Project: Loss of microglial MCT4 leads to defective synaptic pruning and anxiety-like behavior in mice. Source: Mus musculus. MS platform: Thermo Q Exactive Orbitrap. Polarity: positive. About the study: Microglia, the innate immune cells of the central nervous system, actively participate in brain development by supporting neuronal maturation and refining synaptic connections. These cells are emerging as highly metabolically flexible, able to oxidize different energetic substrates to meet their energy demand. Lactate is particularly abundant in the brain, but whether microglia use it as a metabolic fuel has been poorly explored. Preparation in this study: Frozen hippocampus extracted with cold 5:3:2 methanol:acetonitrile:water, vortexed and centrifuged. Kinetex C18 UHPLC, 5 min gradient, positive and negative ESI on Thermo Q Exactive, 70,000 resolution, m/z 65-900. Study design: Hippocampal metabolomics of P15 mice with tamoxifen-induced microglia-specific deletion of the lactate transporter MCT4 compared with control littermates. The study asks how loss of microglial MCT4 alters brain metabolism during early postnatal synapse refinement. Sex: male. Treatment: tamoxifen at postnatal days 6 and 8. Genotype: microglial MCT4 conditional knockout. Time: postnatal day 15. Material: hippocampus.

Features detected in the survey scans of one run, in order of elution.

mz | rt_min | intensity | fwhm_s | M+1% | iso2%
110.027 | 1.45 | 4.0e4 | 4 | - | -
170.961 | 1.45 | 3.0e4 | 3 | - | -
148.977 | 1.45 | 2.7e5 | 33 | - | -
126.990 | 1.45 | 1.1e5 | 43 | - | -
100.932 | 1.45 | 8.3e4 | 26 | - | -
117.028 | 1.45 | 5.7e4 | 9 | - | -
112.520 | 1.45 | 4.9e4 | 2 | - | -
230.890 | 1.45 | 4.9e4 | 35 | - | -
173.985 | 1.45 | 4.5e4 | 25 | - | -
141.964 | 1.45 | 4.1e4 | 5 | - | -
225.996 | 1.45 | 3.9e4 | 2 | - | -
97.040 | 1.45 | 3.8e4 | 9 | - | -
187.964 | 1.45 | 3.8e4 | 8 | - | -
264.990 | 1.45 | 3.7e4 | 4 | - | -
181.122 | 1.45 | 3.7e4 | 2 | - | -
227.128 | 1.45 | 3.6e4 | 3 | - | -
173.078 | 1.45 | 3.5e4 | 2 | - | -
157.021 | 1.45 | 2.6e4 | 3 | - | -
72.937 | 1.46 | 2.6e5 | 44 | - | -
208.191 | 1.46 | 7.0e4 | 30 | - | -
182.977 | 1.46 | 1.0e5 | 4 | - | -
81.070 | 1.46 | 6.8e4 | 54 | - | -
125.060 | 1.46 | 5.6e4 | 46 | - | -
193.989 | 1.46 | 5.4e4 | 48 | - | -
115.968 | 1.46 | 5.0e4 | 41 | - | -
77.001 | 1.46 | 4.7e4 | 21 | - | -
128.046 | 1.46 | 3.6e4 | 9 | - | -
213.185 | 1.46 | 3.3e4 | 6 | - | -
140.982 | 1.46 | 3.2e4 | 8 | - | -
92.522 | 1.47 | 3.3e5 | 52 | - | -
113.036 | 1.47 | 4.5e4 | 11 | - | -
275.960 | 1.47 | 4.3e4 | 10 | - | -
121.101 | 1.47 | 3.9e4 | 7 | - | -
131.979 | 1.48 | 3.9e4 | 3 | - | -
132.531 | 1.48 | 3.7e4 | 2 | - | -
209.154 | 1.48 | 2.9e4 | 1 | - | -
236.939 | 1.48 | 1.5e5 | 36 | - | -
97.076 | 1.48 | 5.2e4 | 7 | - | -
157.086 | 1.48 | 5.1e4 | 26 | - | -
100.051 | 1.48 | 4.6e4 | 23 | - | -
211.132 | 1.48 | 4.1e4 | 2 | - | -
285.893 | 1.48 | 3.9e4 | 2 | - | -
181.084 | 1.48 | 3.8e4 | 5 | - | -
168.010 | 1.48 | 3.6e4 | 6 | - | -
138.055 | 1.48 | 3.5e4 | 14 | - | -
112.510 | 1.48 | 3.5e4 | 3 | - | -
150.996 | 1.48 | 3.3e4 | 4 | - | -
98.014 | 1.49 | 3.3e5 | 55 | - | -
172.153 | 1.49 | 4.9e4 | 18 | - | -
131.969 | 1.49 | 4.3e4 | 3 | - | -
109.065 | 1.49 | 3.2e4 | 5 | - | -
97.534 | 1.50 | 7.0e4 | 1 | - | -
104.532 | 1.50 | 4.3e4 | 4 | - | -
120.015 | 1.50 | 3.9e4 | 5 | - | -
170.958 | 1.50 | 3.1e4 | 4 | - | -
195.099 | 1.50 | 3.1e4 | 4 | - | -
247.965 | 1.50 | 2.6e4 | 4 | - | -
106.029 | 1.50 | 3.5e4 | 11 | - | -
129.091 | 1.51 | 3.9e4 | 13 | - | -
184.961 | 1.51 | 2.7e4 | 3 | - | -
99.011 | 1.52 | 2.3e5 | 52 | - | -
112.520 | 1.52 | 6.2e4 | 4 | - | -
143.082 | 1.52 | 5.1e4 | 19 | - | -
170.563 | 1.52 | 4.5e4 | 8 | - | -
99.516 | 1.52 | 3.8e4 | 9 | - | -
86.006 | 1.52 | 3.8e4 | 7 | - | -
137.096 | 1.52 | 4.3e4 | 13 | - | -
144.957 | 1.53 | 7.0e4 | 24 | - | -
391.284 | 1.53 | 3.9e4 | 7 | - | -
100.039 | 1.53 | 3.7e4 | 13 | - | -
155.070 | 1.53 | 3.4e4 | 4 | - | -
133.927 | 1.53 | 3.1e4 | 1 | - | -
94.521 | 1.53 | 3.0e4 | 5 | - | -
183.138 | 1.53 | 2.6e4 | 2 | - | -
77.999 | 1.53 | 6.3e5 | 56 | - | -
122.964 | 1.53 | 2.6e4 | 3 | - | -
183.986 | 1.54 | 1.3e5 | 9 | - | -
305.900 | 1.54 | 7.0e4 | 26 | - | -
181.123 | 1.54 | 3.5e4 | 7 | - | -
169.998 | 1.54 | 3.2e4 | 4 | - | -
99.512 | 1.54 | 7.1e5 | 53 | - | -
132.975 | 1.54 | 1.5e5 | 37 | - | -
133.975 | 1.54 | 1.1e5 | 13 | - | -
100.076 | 1.54 | 1.0e5 | 16 | - | -
153.091 | 1.54 | 6.5e4 | 52 | - | -
174.999 | 1.54 | 6.0e4 | 11 | - | -
130.978 | 1.54 | 5.3e4 | 47 | - | -
220.891 | 1.54 | 4.8e4 | 3 | - | -
131.969 | 1.54 | 4.1e4 | 5 | - | -
326.920 | 1.54 | 4.0e4 | 9 | - | -
211.132 | 1.54 | 3.3e4 | 1 | - | -
405.010 | 1.54 | 3.1e4 | 7 | - | -
307.585 | 1.54 | 3.0e4 | 3 | - | -
269.921 | 1.54 | 2.7e4 | 5 | - | -
130.967 | 1.55 | 2.1e5 | 44 | - | -
110.017 | 1.55 | 1.7e5 | 2 | - | -
119.025 | 1.55 | 3.2e4 | 6 | - | -
89.011 | 1.55 | 2.4e4 | 2 | - | -
170.985 | 1.55 | 3.7e5 | 47 | - | -
176.972 | 1.55 | 2.5e5 | 36 | - | -
